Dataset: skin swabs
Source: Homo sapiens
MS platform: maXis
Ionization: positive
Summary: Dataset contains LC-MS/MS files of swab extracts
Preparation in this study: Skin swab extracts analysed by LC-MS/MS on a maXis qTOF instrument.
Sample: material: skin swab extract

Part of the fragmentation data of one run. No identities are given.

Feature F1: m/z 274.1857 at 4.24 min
(226.2149 100)
(145.0938 88)
(232.0775 46)
(123.1160 42)
(109.1011 31)
(95.0836 30)
(211.0515 29)
(133.0976 27)
(146.0801 24)
(120.0833 23)
(248.1216 20)
(184.1805 19)
(227.2176 19)
(258.0832 17)
(257.2069 17)
(256.2268 16)
(199.1065 12)
(239.1598 10)

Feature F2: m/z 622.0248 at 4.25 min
(622.0278 100)
(226.9796 8)
(177.1044 8)
(249.9337 7)
(373.9845 7)
(296.1526 7)
(398.9572 6)
(311.9420 6)
(539.9998 6)
(228.1304 6)
(351.1866 5)
(433.9752 5)
(203.9718 5)
(393.9111 5)
(437.0339 5)
(593.3579 4)
(531.2117 4)
(400.1797 4)

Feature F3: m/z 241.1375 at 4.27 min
(241.1380 100)
(107.0793 16)
(204.0643 12)
(162.0894 11)
(223.0678 10)

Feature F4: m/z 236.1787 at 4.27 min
(183.1739 100)
(170.1250 88)
(217.1119 31)
(161.0966 30)
(126.0765 28)
(170.9456 28)
(95.0806 28)
(212.8814 26)
(191.1498 21)
(232.1872 16)
(226.2118 14)
(195.0318 7)

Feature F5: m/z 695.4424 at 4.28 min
(359.2226 100)
(361.1985 43)
(514.2515 23)
(421.2087 21)
(622.3488 17)
(360.2252 17)
(461.2576 17)
(680.0391 17)
(381.2379 16)
(345.2149 16)
(552.1646 16)
(657.3761 16)
(693.4376 16)
(650.1074 15)
(339.2185 15)
(619.3401 15)
(315.1804 14)
(470.2885 14)

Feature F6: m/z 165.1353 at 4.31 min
(138.1270 100)
(111.1150 40)
(165.1356 39)
(82.0653 19)
(96.0774 17)
(93.0678 16)
(112.1194 11)
(139.1265 10)
(121.1154 8)
(149.1212 6)
(123.9657 6)

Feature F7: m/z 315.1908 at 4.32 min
(315.1902 100)
(297.1811 62)
(181.1052 52)
(271.2122 45)
(189.1239 28)
(213.1667 28)
(236.1550 25)
(107.0659 25)
(171.1126 24)
(298.2264 24)
(225.1117 23)
(156.0040 23)
(298.1886 22)
(220.0118 20)
(287.2048 19)
(269.1782 18)
(210.1367 17)
(270.1903 17)

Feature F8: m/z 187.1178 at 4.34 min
(187.1172 100)
(163.1159 43)
(75.0281 14)
(131.0867 12)
(165.1089 12)
(142.9621 12)
(118.9654 11)
(169.0807 9)
(183.1171 7)

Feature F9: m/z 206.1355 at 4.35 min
(206.1363 100)
(165.1328 69)
(138.1255 66)
(188.1263 21)
(183.1453 17)
(166.1380 16)
(84.9598 14)
(189.0979 13)
(189.1472 6)

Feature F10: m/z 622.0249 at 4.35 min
(622.0236 100)
(540.0078 12)
(413.9689 10)
(103.0404 10)
(385.1026 10)
(87.0812 9)
(411.1306 9)
(129.0894 9)
(290.9394 8)
(501.3580 8)
(331.9502 8)
(291.9356 8)
(455.9919 7)
(224.1642 7)
(418.9613 7)
(254.9226 7)
(491.1214 7)
(251.1221 6)

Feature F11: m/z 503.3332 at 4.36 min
(503.3378 100)
(177.1098 19)
(449.3079 18)
(281.1074 15)
(276.0997 13)
(343.1516 12)
(229.1316 12)
(466.1411 12)
(103.0760 11)
(175.1443 11)
(191.1312 11)
(301.1221 11)
(429.2086 11)
(230.1361 11)
(191.0573 10)
(391.2932 10)
(77.0592 9)
(317.2048 9)

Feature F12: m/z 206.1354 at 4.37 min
(206.1385 100)
(165.1369 20)
(111.1161 17)
(102.0521 13)
(188.1307 10)
(201.1664 10)
(99.0524 10)
(138.1272 9)
(166.1230 9)
(138.1576 9)
(183.1559 7)
(118.8948 4)

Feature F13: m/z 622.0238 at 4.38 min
(622.0328 100)
(385.0860 17)
(133.0850 9)
(393.9700 9)
(166.0882 7)
(124.0779 7)
(371.1920 7)
(230.1282 6)
(228.9132 6)
(436.0367 6)
(249.8999 6)
(251.1573 6)
(374.9442 6)
(89.0544 6)
(182.0941 6)
(386.0837 6)
(179.0524 6)
(293.1566 6)

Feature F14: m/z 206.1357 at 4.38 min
(206.1367 100)
(188.1294 15)
(181.9918 11)
(170.1168 9)
(183.1510 8)
(201.1631 8)
(126.9842 8)
(95.0486 6)
(165.1534 3)

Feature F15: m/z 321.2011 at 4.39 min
(257.2218 100)
(303.2295 83)
(243.1322 53)
(199.1091 51)
(221.1279 30)
(159.0930 29)
(276.1569 28)
(173.1320 28)
(230.0680 27)
(135.1134 22)
(215.1764 21)
(249.1424 20)
(278.9599 19)
(225.1201 19)
(286.1468 18)
(302.2242 18)
(197.1379 17)
(301.1888 17)

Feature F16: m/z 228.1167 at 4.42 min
(228.1171 100)
(167.1346 27)
(127.1127 24)
(133.0972 23)
(115.0750 22)
(187.1207 17)
(175.1414 16)
(95.0795 16)
(211.1655 13)

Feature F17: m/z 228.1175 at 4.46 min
(228.1167 100)
(175.1496 32)
(133.1041 27)
(97.1007 26)
(95.0837 25)
(169.1214 17)
(176.1515 17)
(211.0751 15)

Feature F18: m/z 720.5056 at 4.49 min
(720.5107 100)
(133.0855 44)
(131.0723 35)
(357.2000 32)
(234.1327 26)
(306.1968 24)
(651.7394 24)
(694.3167 24)
(336.0854 23)
(373.1984 23)
(633.3076 23)
(653.9960 23)
(103.0797 21)
(463.2295 20)
(383.1938 19)
(392.8528 19)
(434.1473 19)
(622.0169 17)

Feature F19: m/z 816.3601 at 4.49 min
(816.3635 100)
(813.5140 87)
(814.5086 40)
(448.2450 38)
(738.3872 36)
(386.0935 35)
(385.0891 35)
(447.2577 28)
(429.1088 28)
(193.0570 27)
(430.1153 26)
(228.1312 26)
(667.5303 25)
(410.1562 24)
(441.2596 21)
(221.1265 21)
(463.1952 20)
(244.1005 19)

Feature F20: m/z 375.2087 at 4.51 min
(375.2111 100)
(373.1917 12)
(205.1379 8)
(268.2250 6)
(253.1149 5)
(111.0402 5)
(341.1723 5)
(309.1226 5)
(270.2365 4)
(103.0743 4)
(105.0877 4)
(287.2584 4)
(291.2017 4)
(293.2026 4)
(319.2256 4)
(359.1966 4)
(116.0766 4)
(309.2547 3)

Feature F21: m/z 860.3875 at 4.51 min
(857.5445 100)
(385.0953 58)
(515.3079 52)
(858.5400 48)
(507.1525 47)
(559.1190 45)
(226.2157 41)
(367.2550 40)
(844.3626 39)
(383.7152 34)
(494.2931 34)
(586.3432 34)
(597.2645 32)
(359.0375 31)
(826.7047 31)
(193.0545 30)
(368.2255 30)
(287.1338 29)

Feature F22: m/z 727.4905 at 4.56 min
(727.4970 100)
(401.2303 41)
(595.3057 31)
(282.1720 31)
(389.2290 30)
(133.0829 30)
(375.2147 29)
(545.7467 28)
(87.0477 26)
(532.2208 26)
(376.2078 26)
(725.4576 25)
(345.2710 25)
(415.1826 23)
(288.2382 23)
(354.1923 22)
(405.1972 22)
(559.3066 21)

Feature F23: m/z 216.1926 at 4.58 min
(216.1942 100)
(198.1846 23)
(199.1629 16)
(133.9308 12)

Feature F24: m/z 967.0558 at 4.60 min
(922.0176 100)
(923.0154 30)
(790.0128 16)
(930.1774 12)
(250.9084 12)
(946.2916 12)
(414.2509 11)
(777.4955 10)
(357.2102 10)
(562.3268 9)
(602.2576 9)
(229.9001 9)
(247.9302 8)
(504.0860 8)
(553.4355 8)
(293.9358 7)
(365.2743 7)
(921.9286 7)

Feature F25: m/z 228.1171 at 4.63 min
(228.1176 100)
(111.0794 18)
(161.9463 7)
(205.9768 5)

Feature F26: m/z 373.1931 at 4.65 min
(373.1960 100)
(371.2504 14)
(288.2560 12)
(355.1873 9)
(277.0935 9)
(337.2245 9)
(163.1119 8)
(283.1620 8)
(291.1779 8)
(318.2130 8)
(245.0732 7)
(244.0815 7)
(239.1805 7)
(306.9564 7)
(177.1705 7)
(267.1570 7)
(271.9703 7)
(371.1798 6)

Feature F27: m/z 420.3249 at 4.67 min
(209.1851 100)
(359.2148 80)
(286.2767 71)
(99.0417 70)
(207.1402 65)
(288.2602 64)
(404.3706 59)
(133.0838 52)
(351.2498 52)
(402.2957 50)
(383.2162 50)
(405.8879 48)
(89.0598 48)
(295.1965 47)
(244.9670 46)
(361.1622 44)
(373.2029 41)
(270.2361 37)

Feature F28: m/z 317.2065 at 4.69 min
(317.2110 100)
(271.2046 38)
(229.1555 18)
(215.1416 15)
(230.1587 13)
(301.1707 11)
(272.2086 11)
(253.1934 10)
(259.1618 8)
(243.2087 8)
(195.0970 7)
(277.1373 6)
(159.1091 6)
(201.1333 6)
(185.1335 6)
(134.0939 6)
(187.1071 6)
(230.1971 6)

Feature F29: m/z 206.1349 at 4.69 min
(206.1381 100)
(198.0534 12)
(170.1047 11)
(103.0663 10)
(160.1057 9)
(102.0562 8)
(176.9923 5)

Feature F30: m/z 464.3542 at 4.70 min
(464.3535 100)
(250.1618 25)
(133.0836 9)
(406.2033 8)
(232.1532 8)
(392.9758 7)
(214.0737 7)
(277.2010 7)
(447.0325 7)
(271.2474 7)
(348.0009 6)
(325.2105 6)
(329.1430 6)
(187.1082 5)
(440.3031 5)
(146.0805 5)
(234.1479 5)
(462.2520 5)

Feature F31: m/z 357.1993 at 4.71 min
(357.1961 100)
(115.0820 74)
(226.2182 40)
(287.2644 38)
(355.1896 36)
(315.2646 30)
(83.0517 29)
(269.1925 22)
(136.9174 22)
(275.0023 21)
(317.1994 21)
(355.2513 18)
(123.0771 17)
(248.2068 15)
(200.1295 14)
(297.2418 14)
(215.0809 13)
(292.2347 11)

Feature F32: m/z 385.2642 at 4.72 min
(226.2156 100)
(345.1957 24)
(116.0657 22)
(283.1407 19)
(327.1915 16)
(243.1766 16)
(177.1261 15)
(227.1048 15)
(241.1908 15)
(181.1144 14)
(342.2453 14)
(383.2114 13)
(355.1853 13)
(277.2096 13)
(135.1101 13)
(370.1770 11)
(253.1229 11)
(365.2424 10)

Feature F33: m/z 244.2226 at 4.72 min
(199.2216 100)
(198.2291 78)
(167.1362 74)
(227.1447 64)
(186.9670 60)
(141.0574 58)

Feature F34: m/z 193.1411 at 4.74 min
(83.0710 100)
(138.1251 26)
(82.0644 19)
(84.0799 11)
(156.0099 10)
(95.0825 8)
(135.0415 8)
(96.0735 8)
(150.1137 8)
(133.0652 8)
(83.0923 7)
(85.9957 3)

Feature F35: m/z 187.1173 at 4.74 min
(187.1177 100)
(163.1122 66)
(130.1223 41)
(169.0869 24)
(99.0592 19)
(128.9455 18)
(153.0892 15)
(119.9743 15)

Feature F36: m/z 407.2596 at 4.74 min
(105.0529 100)
(241.1826 46)
(398.2539 38)
(133.0843 38)
(323.1580 30)
(300.8181 30)
(216.9228 28)
(104.0463 27)
(303.2509 26)
(387.2189 25)
(391.2170 24)
(215.2054 23)
(367.1049 23)
(325.2442 21)
(211.0436 17)
(310.9771 12)
(101.0949 10)
(177.0143 10)

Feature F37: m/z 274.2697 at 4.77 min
(274.2729 100)
(212.2324 30)
(145.1013 11)
(128.0864 8)
(215.1272 7)
(135.1136 7)
(257.1942 6)
(82.0212 5)
(213.7863 3)
(268.2229 2)

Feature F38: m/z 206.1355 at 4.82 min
(170.1098 100)

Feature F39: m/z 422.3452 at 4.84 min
(422.3484 100)
(90.0587 11)
(242.2510 11)
(297.7044 9)
(194.1209 7)
(248.0465 7)
(158.1041 7)
(404.1207 7)
(172.0853 6)
(189.1088 6)
(236.9374 6)
(307.1575 6)
(404.3223 6)
(284.1161 6)
(100.0720 6)
(375.3261 5)
(84.0792 4)
(343.1691 4)

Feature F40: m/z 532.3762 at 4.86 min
(364.1922 100)
(532.3796 62)
(243.1140 56)
(530.3569 38)
(216.1088 30)
(181.0696 30)
(415.6976 29)
(471.3018 28)
(237.9720 25)
(299.2789 25)
(511.5170 25)
(494.1212 24)
(228.1140 23)
(527.2786 22)
(321.1458 22)
(350.9162 21)
(171.1357 20)
(329.1966 20)

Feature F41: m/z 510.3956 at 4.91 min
(493.2916 100)
(165.1083 75)
(243.1913 73)
(204.0690 72)
(171.1472 71)
(147.0945 69)
(508.3273 68)
(207.1180 65)
(429.1039 57)
(397.2849 56)
(507.3550 55)
(357.1185 53)
(185.1332 52)
(374.2887 52)
(508.3643 51)
(206.0526 50)
(242.2451 49)
(355.2627 49)

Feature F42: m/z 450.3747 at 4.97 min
(450.3775 100)
(212.2353 22)
(448.3262 9)
(256.2661 7)
(428.7609 5)
(219.1688 5)
(254.2105 5)
(254.2393 4)
(407.3580 4)
(190.0623 4)
(225.0604 4)
(263.0803 4)
(233.1525 4)
(276.0796 4)
(175.1213 4)
(210.8968 4)
(375.1166 4)
(435.2816 3)

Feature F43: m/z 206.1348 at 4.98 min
(206.1366 100)
(170.1137 9)
(167.0265 7)
(102.1012 3)

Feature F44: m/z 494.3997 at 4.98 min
(494.4030 100)
(212.2343 51)
(230.1262 9)
(211.1655 8)
(199.1250 8)
(230.1426 8)
(89.0576 7)
(351.2825 7)
(285.2326 6)
(492.2601 6)
(249.1668 6)
(450.7825 6)
(415.0645 6)
(403.2549 5)
(228.1190 5)
(361.1950 5)
(364.1427 5)
(293.0269 5)

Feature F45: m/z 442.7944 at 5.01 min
(442.7932 100)
(229.9538 30)
(89.0587 27)
(425.2703 27)
(256.2691 23)
(431.8206 23)
(360.3174 23)
(440.2944 21)
(227.9283 20)
(378.9962 20)
(157.0094 20)
(252.9004 19)
(441.2317 19)
(352.2196 18)
(339.0676 18)
(427.2737 18)
(395.9472 16)
(272.2530 15)

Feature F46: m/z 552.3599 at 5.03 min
(193.0477 100)
(385.0928 44)
(149.0204 29)
(341.0644 15)
(533.1077 14)
(194.0491 14)
(386.0898 9)
(511.3505 9)
(534.1108 8)
(359.0711 6)
(89.0570 5)
(512.3387 4)
(552.3642 4)
(195.0493 3)
(387.0947 3)
(150.0238 3)
(177.1147 3)
(342.0629 3)

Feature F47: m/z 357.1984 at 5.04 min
(357.2027 100)
(355.1893 7)
(122.1000 6)
(116.0702 5)
(294.1242 5)
(302.2217 5)
(318.2085 5)
(187.0405 4)
(340.2007 4)
(321.2509 4)
(301.1404 3)
(296.2049 3)
(338.2357 3)
(212.1439 3)
(311.1979 3)
(204.9813 3)
(313.2403 3)
(209.1264 3)

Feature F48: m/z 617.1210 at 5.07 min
(617.1177 100)
(599.4465 25)
(191.1237 18)
(215.0110 17)
(104.0701 16)
(275.1310 16)
(355.1818 16)
(614.4382 14)
(350.2064 14)
(600.4677 14)
(131.1024 14)
(401.2242 13)
(615.3219 13)
(101.0913 12)
(209.1141 12)
(615.4720 12)
(149.0202 12)
(417.1683 12)

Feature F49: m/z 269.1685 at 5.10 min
(269.1688 100)
(253.1826 16)
(244.9574 16)
(223.1962 15)
(251.1991 15)
(247.0513 14)
(227.1726 14)
(201.1643 14)
(172.9970 13)
(97.0998 13)
(197.0990 11)
(233.1876 5)

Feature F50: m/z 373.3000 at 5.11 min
(254.2459 100)
(255.2482 16)
(98.9817 4)
(255.1116 4)
(173.0926 4)
(280.1646 3)
(299.1144 3)
(275.0366 3)
(302.2380 3)
(226.2126 3)
(227.9896 3)
(371.2747 3)
(311.1866 2)

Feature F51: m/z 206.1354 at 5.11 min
(109.0913 100)
(102.0518 97)
(170.1116 87)
(172.1069 74)
(188.1311 51)

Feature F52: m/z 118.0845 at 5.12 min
(118.0849 100)
(112.9765 18)
(100.0355 4)

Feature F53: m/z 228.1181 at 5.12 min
(228.1205 100)
(165.0965 18)
(140.1189 15)
(121.1004 14)
(135.1100 10)
(97.0289 7)
(90.9709 4)

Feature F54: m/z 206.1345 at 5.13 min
(206.1367 100)
(80.9449 16)
(95.0457 13)
(170.1150 12)
(152.0917 3)

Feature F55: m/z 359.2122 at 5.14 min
(357.1942 100)
(314.1859 56)
(173.1333 42)
(191.1392 23)
(339.1438 19)
(345.4125 17)
(316.2566 7)

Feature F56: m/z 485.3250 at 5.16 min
(485.3208 100)
(93.0689 11)
(319.1296 10)
(483.8044 10)
(365.2712 10)
(203.1450 10)
(383.2208 10)
(229.1288 9)
(216.1451 9)
(197.0211 8)
(439.2470 8)
(483.2938 8)
(147.0947 8)
(257.1904 8)
(175.1411 8)
(443.3301 7)
(267.1194 7)
(397.2679 7)

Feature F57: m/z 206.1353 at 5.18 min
(206.1385 100)
(102.0537 10)
(124.0739 8)
(173.0824 6)

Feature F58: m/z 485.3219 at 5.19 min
(485.3277 100)
(483.3087 35)
(317.2130 17)
(201.1198 16)
(469.3017 16)
(195.1268 16)
(217.1565 15)
(95.0973 14)
(171.1024 14)
(468.0415 14)
(147.1051 13)
(282.0799 13)
(237.1151 12)
(201.1749 12)
(327.1924 12)
(311.1197 12)
(290.8366 11)
(425.3037 11)

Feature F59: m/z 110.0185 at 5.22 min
(87.0030 100)
(110.0187 55)

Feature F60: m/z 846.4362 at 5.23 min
(415.2114 100)
(432.2365 41)
(119.0839 30)
(416.2134 23)
(433.2384 13)
(281.1377 11)
(437.1911 9)
(135.0799 6)
(120.0847 5)
(434.2431 3)
(417.2189 3)
(282.1361 2)

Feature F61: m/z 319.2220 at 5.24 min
(273.2204 100)
(255.2063 41)
(147.1156 40)
(301.2180 39)
(121.0987 34)
(302.2249 29)
(223.1420 28)
(203.1093 28)
(173.1302 27)
(261.1732 27)
(163.1715 26)
(272.2301 25)
(89.0575 25)
(281.0865 23)
(317.2045 23)
(163.1466 22)
(193.1269 21)
(198.1081 21)

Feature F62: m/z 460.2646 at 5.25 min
(415.2104 100)
(460.2701 88)
(119.0844 56)
(416.2084 37)
(362.3246 32)
(281.1345 31)
(133.0837 22)
(363.3196 22)
(120.0883 22)
(415.2661 22)
(417.2073 19)
(147.0660 16)
(207.1103 16)
(187.1538 16)
(91.0573 15)
(113.0582 13)
(411.3687 13)
(201.0778 12)

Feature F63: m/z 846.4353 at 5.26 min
(415.2076 100)
(432.2300 99)
(359.2229 86)
(568.2803 60)
(119.0833 57)
(808.0129 54)
(416.2218 48)
(495.3182 48)
(177.1198 41)
(261.1520 39)
(649.9540 37)
(513.3558 35)
(273.2435 34)
(809.4678 34)
(770.1118 33)
(842.6974 33)
(360.2123 31)
(227.1427 30)

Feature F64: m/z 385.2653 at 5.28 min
(185.0907 100)
(203.1000 60)
(175.1034 23)
(186.0947 17)
(383.2918 12)
(89.0553 11)
(204.1018 10)
(157.0986 10)
(347.1965 10)
(342.2056 9)
(297.2042 8)
(343.1691 8)
(337.2781 8)
(368.3192 8)
(275.2332 7)
(325.1274 7)
(285.1706 7)
(265.0558 6)

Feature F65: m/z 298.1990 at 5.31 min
(253.1889 100)
(257.2492 30)
(279.2325 24)
(163.1575 21)
(281.1481 21)
(135.1155 20)
(217.1183 20)
(281.2032 19)
(254.1930 19)
(195.0722 18)
(282.1619 17)
(95.0921 16)
(180.0962 14)
(209.1501 11)
(181.8527 6)

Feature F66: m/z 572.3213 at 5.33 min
(289.1414 100)
(120.9539 25)
(290.1409 23)
(330.1691 14)
(331.1688 9)
(133.0872 8)
(372.2580 7)
(246.1758 6)
(198.1467 6)
(306.1750 6)
(482.7410 6)
(331.2323 6)
(191.1086 5)
(555.3838 5)
(185.1497 5)
(522.3514 5)
(552.4305 5)
(147.0957 5)

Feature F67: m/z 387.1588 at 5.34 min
(341.1285 100)
(305.1099 49)
(154.9294 27)
(323.1175 27)
(136.9148 22)
(172.9487 17)
(364.1547 16)
(361.1826 16)
(185.0952 14)
(299.1574 14)
(223.1344 13)
(385.2510 13)
(174.9732 13)
(342.1257 13)
(191.1379 12)
(203.1031 12)
(263.1421 12)
(369.2434 12)

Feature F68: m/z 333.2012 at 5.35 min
(287.2001 100)
(226.2142 99)
(333.2047 52)
(288.2012 36)
(189.1256 34)
(227.2190 20)
(241.1957 17)
(315.1949 17)
(231.1360 16)
(259.1321 16)
(253.2133 15)
(183.1139 12)
(243.1755 12)
(159.0787 11)
(271.2015 11)
(270.1971 11)
(269.1815 10)
(229.1644 9)

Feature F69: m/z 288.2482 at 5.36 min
(226.2133 100)
(227.2160 31)
(244.1442 20)
(120.9585 18)
(147.1334 18)
(187.1458 18)
(245.1378 15)
(198.1351 15)
(288.2512 15)
(147.1131 12)
(106.0851 12)
(220.1515 12)
(250.1896 11)
(271.2080 11)
(166.0684 10)
(243.2086 10)
(189.1198 7)
(121.0621 5)

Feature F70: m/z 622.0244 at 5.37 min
(622.0262 100)
(619.4207 30)
(618.4151 11)
(620.4228 8)
(331.9508 8)
(539.9944 8)
(261.1237 5)
(305.2067 4)
(477.9824 4)
(355.1914 4)
(311.1342 4)
(246.9132 4)
(413.9687 4)
(193.0500 4)
(393.9668 4)
(352.9352 3)
(244.9249 3)
(289.2246 3)

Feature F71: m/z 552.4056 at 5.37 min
(358.2936 100)
(402.3189 94)
(552.4112 73)
(314.2643 66)
(403.3185 39)
(446.3433 35)
(359.2948 22)
(270.2438 15)
(447.3521 12)
(315.2680 12)
(87.0409 11)
(490.3687 10)
(535.4130 9)
(289.1367 8)
(271.2384 8)
(103.0796 6)
(510.2957 5)
(404.3151 5)

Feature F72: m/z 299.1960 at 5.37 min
(299.1939 100)
(253.1932 39)
(257.2473 27)
(254.1881 21)
(171.1162 20)
(283.1696 17)
(184.1145 16)
(167.0826 14)
(185.1034 14)
(197.1295 13)
(211.1479 13)
(239.1279 13)
(209.1262 13)
(281.1812 13)
(165.0665 11)
(282.1839 11)
(265.2519 11)
(143.0832 10)

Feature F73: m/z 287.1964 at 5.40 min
(287.1943 100)
(269.1888 29)
(226.1294 13)
(213.1253 9)
(198.1300 9)
(200.1069 9)
(185.1321 9)
(227.1398 8)
(173.0891 8)
(225.1436 8)
(119.0751 7)
(285.2736 7)
(171.0771 7)
(271.1008 6)
(270.1902 5)
(209.1276 5)
(285.1813 4)
(269.9934 3)

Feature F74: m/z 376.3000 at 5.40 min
(226.2146 100)
(194.1376 11)
(227.2175 11)
(228.2220 6)
(271.1996 3)
(121.0983 2)
(335.2007 2)
(145.1015 2)
(133.0843 2)
(296.2283 2)
(173.0722 2)
(153.1235 2)
(238.1208 2)
(289.1357 2)
(132.1038 2)
(319.2278 2)
(358.2731 2)
